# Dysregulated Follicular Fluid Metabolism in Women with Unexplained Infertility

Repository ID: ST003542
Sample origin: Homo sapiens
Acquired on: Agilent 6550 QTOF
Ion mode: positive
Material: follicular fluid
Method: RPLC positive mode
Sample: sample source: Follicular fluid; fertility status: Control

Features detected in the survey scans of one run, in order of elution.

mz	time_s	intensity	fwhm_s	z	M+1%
267.078	1255	3.3e2	24	-	-
257.059	1256	5.1e2	17	-	-
253.214	1256	3.3e2	20	-	-
297.240	1256	2.7e2	20	-	-
215.088	1257	5.3e2	35	-	-
201.098	1257	4.6e2	12	-	-
196.863	1257	3.8e2	21	-	-
185.117	1257	3.1e2	14	-	-
250.086	1257	2.8e2	8	-	-
147.053	1260	1.2e3	23	-	-
174.111	1260	4.3e2	59	-	-
140.034	1260	4.3e2	20	-	-
236.127	1260	3.7e2	10	-	-
158.153	1260	3.0e2	11	-	-
235.168	1260	2.8e2	15	-	-
195.099	1261	6.8e2	27	-	-
161.037	1261	3.8e2	11	-	-
147.116	1261	3.6e2	20	-	-
101.059	1261	3.0e2	13	-	-
166.086	1262	5.7e2	79	-	-
190.847	1262	4.8e2	57	-	-
191.106	1262	4.3e2	22	-	-
193.083	1262	4.0e2	23	-	-
385.344	1262	4.0e2	10	-	-
140.986	1262	3.3e2	17	-	-
132.901	1262	3.1e2	6	-	-
253.108	1262	3.0e2	18	-	-
399.310	1262	2.9e2	8	-	-
123.043	1263	7.5e2	110	-	-
197.078	1263	6.4e2	16	-	-
203.080	1263	4.3e2	9	-	-
370.715	1263	3.8e2	9	-	-
118.065	1263	3.4e2	11	-	-
120.048	1264	1.0e3	73	-	-
317.241	1264	5.2e2	12	-	-
207.078	1264	5.0e2	21	-	-
120.100	1264	5.0e2	8	-	-
174.054	1264	4.8e2	14	-	-
103.054	1264	4.0e2	28	-	-
235.095	1264	4.0e2	8	-	-
221.114	1264	3.8e2	38	-	-
261.129	1264	3.3e2	12	-	-
189.068	1264	2.8e2	10	-	-
160.004	1264	2.4e2	15	-	-
192.844	1265	4.8e2	41	-	-
137.043	1265	4.4e2	10	-	-
281.247	1265	4.4e2	10	-	-
168.050	1265	3.3e2	12	-	-
345.169	1265	3.3e2	6	-	-
153.056	1266	6.0e2	20	-	-
177.127	1266	3.7e2	18	-	-
169.049	1266	3.6e2	28	-	-
160.096	1266	3.6e2	16	-	-
133.985	1266	3.5e2	8	-	-
540.592	1266	3.3e2	33	-	-
171.020	1266	2.4e2	11	-	-
145.066	1267	8.4e2	43	-	-
143.106	1267	6.2e2	68	-	-
165.066	1267	4.6e2	14	-	-
133.974	1267	4.2e2	16	-	-
147.022	1267	3.4e2	6	-	-
225.147	1267	3.1e2	12	-	-
251.088	1267	2.8e2	5	-	-
171.060	1268	4.8e2	46	-	-
155.107	1268	4.3e2	9	-	-
142.982	1268	3.2e2	23	-	-
136.964	1268	3.2e2	13	-	-
300.914	1268	2.9e2	13	-	-
128.069	1269	8.4e2	21	-	-
136.044	1269	6.3e2	18	-	-
173.058	1269	4.4e2	30	-	-
150.055	1269	3.8e2	13	-	-
173.998	1269	3.2e2	20	-	-
236.067	1269	3.1e2	12	-	-
227.075	1271	6.9e2	27	-	-
169.121	1271	5.7e2	30	-	-
193.047	1271	3.8e2	32	-	-
124.084	1271	3.7e2	14	-	-
208.955	1271	3.5e2	13	-	-
223.130	1271	3.3e2	11	-	-
182.016	1272	4.0e2	17	-	-
112.999	1272	3.7e2	11	-	-
143.083	1272	3.5e2	16	-	-
211.021	1272	3.3e2	10	-	-
259.113	1272	2.6e2	8	-	-
140.034	1274	6.2e2	15	-	-
243.923	1274	5.5e2	38	-	-
171.111	1274	4.5e2	31	-	-
188.068	1275	5.8e2	42	-	-
153.059	1275	5.7e2	7	-	-
268.004	1275	5.7e2	30	-	-
130.086	1275	5.1e2	19	-	-
182.064	1275	3.9e2	20	-	-
182.080	1275	3.4e2	17	-	-
536.572	1275	2.9e2	19	-	-
146.062	1276	7.8e2	8	-	-
209.115	1276	3.7e2	23	-	-
149.070	1277	9.3e2	8	-	-
201.071	1277	4.7e2	13	-	-
181.121	1277	3.6e2	8	-	-
284.265	1277	3.4e2	18	-	-
252.799	1277	3.2e2	5	-	-
484.631	1278	4.6e2	93	-	-
326.292	1278	4.4e2	15	-	-
158.116	1279	4.2e2	23	-	-
147.116	1279	3.5e2	8	-	-
478.615	1279	3.5e2	22	-	-
178.071	1279	3.4e2	9	-	-
102.947	1279	2.8e2	7	-	-
161.094	1280	4.1e2	13	-	-
174.055	1280	3.9e2	10	-	-
156.138	1280	3.6e2	9	-	-
385.343	1280	3.3e2	12	-	-
268.151	1280	3.0e2	8	-	-
137.043	1282	4.9e2	11	-	-
102.054	1282	4.8e2	35	-	-
175.074	1282	3.8e2	10	-	-
251.199	1282	3.6e2	23	-	-
112.976	1282	3.4e2	17	-	-
305.244	1282	3.1e2	10	-	-
120.088	1283	8.3e2	96	-	-
151.038	1283	5.3e2	11	-	-
155.110	1283	4.7e2	9	-	-
128.065	1283	4.5e2	11	-	-
265.059	1283	4.5e2	14	-	-
190.049	1283	2.8e2	7	-	-
153.063	1285	7.0e2	8	-	-
145.069	1285	6.3e2	5	-	-
150.025	1285	4.1e2	18	-	-
196.863	1285	2.9e2	29	-	-
101.079	1285	2.7e2	13	-	-
153.054	1286	5.2e2	8	-	-
279.230	1287	4.6e2	13	-	-
250.084	1287	4.6e2	33	-	-
191.077	1287	4.4e2	18	-	-
317.240	1287	4.3e2	17	-	-
151.049	1287	3.7e2	8	-	-
128.950	1287	3.7e2	12	-	-
103.054	1288	7.4e2	15	-	-
145.037	1288	6.6e2	52	-	-
161.064	1288	6.0e2	7	-	-
199.094	1288	5.6e2	22	-	-
171.061	1288	5.0e2	72	-	-
165.054	1288	4.3e2	9	-	-
215.084	1288	3.9e2	15	-	-
594.531	1288	3.8e2	20	-	-
151.085	1289	1.0e3	14	-	-
108.045	1289	7.6e2	9	-	-
192.844	1289	4.6e2	16	-	-
240.050	1289	4.3e2	8	-	-
133.974	1289	3.9e2	10	-	-
334.104	1289	3.5e2	36	-	-
301.141	1289	2.6e2	11	-	-
195.099	1290	7.4e2	11	-	-
150.055	1290	5.1e2	19	-	-
251.089	1290	4.2e2	11	-	-
399.308	1290	3.3e2	12	-	-
162.057	1291	8.1e2	9	-	-
254.822	1291	5.6e2	130	-	-
205.046	1291	5.1e2	10	-	-
192.928	1291	4.8e2	32	-	-
199.047	1291	4.0e2	18	-	-
125.059	1293	9.2e2	80	-	-
140.034	1293	5.2e2	12	-	-
542.588	1293	4.1e2	11	-	-
177.126	1293	2.6e2	7	-	-
135.053	1294	1.7e3	258	-	-
434.855	1294	4.4e2	31	-	-
265.250	1294	3.6e2	18	-	-
147.947	1294	3.1e2	12	-	-
207.136	1294	2.8e2	8	-	-
209.115	1297	4.6e2	18	-	-
198.093	1297	4.2e2	26	-	-
158.116	1297	4.2e2	13	-	-
181.121	1298	3.8e2	14	-	-
206.985	1298	3.6e2	23	-	-
124.084	1298	3.6e2	19	-	-
191.104	1298	3.5e2	12	-	-
209.153	1298	3.5e2	12	-	-
205.084	1299	5.0e2	37	-	-
248.805	1299	5.0e2	127	-	-
155.040	1299	4.3e2	7	-	-
149.068	1300	1.0e3	28	-	-
257.060	1300	4.7e2	10	-	-
193.048	1300	4.5e2	11	-	-
102.948	1300	3.9e2	13	-	-
117.022	1300	3.7e2	38	-	-
146.091	1300	3.4e2	12	-	-
184.027	1300	3.2e2	15	-	-
238.071	1300	3.2e2	9	-	-
164.048	1300	3.1e2	9	-	-
418.659	1301	3.4e2	26	-	-
235.095	1302	5.0e2	54	-	-
240.052	1302	4.8e2	7	-	-
245.099	1302	4.5e2	58	-	-
317.242	1302	3.7e2	18	-	-
108.044	1303	7.1e2	12	-	-
125.041	1303	4.6e2	20	-	-
143.107	1303	4.2e2	9	-	-
175.017	1303	4.2e2	57	-	-
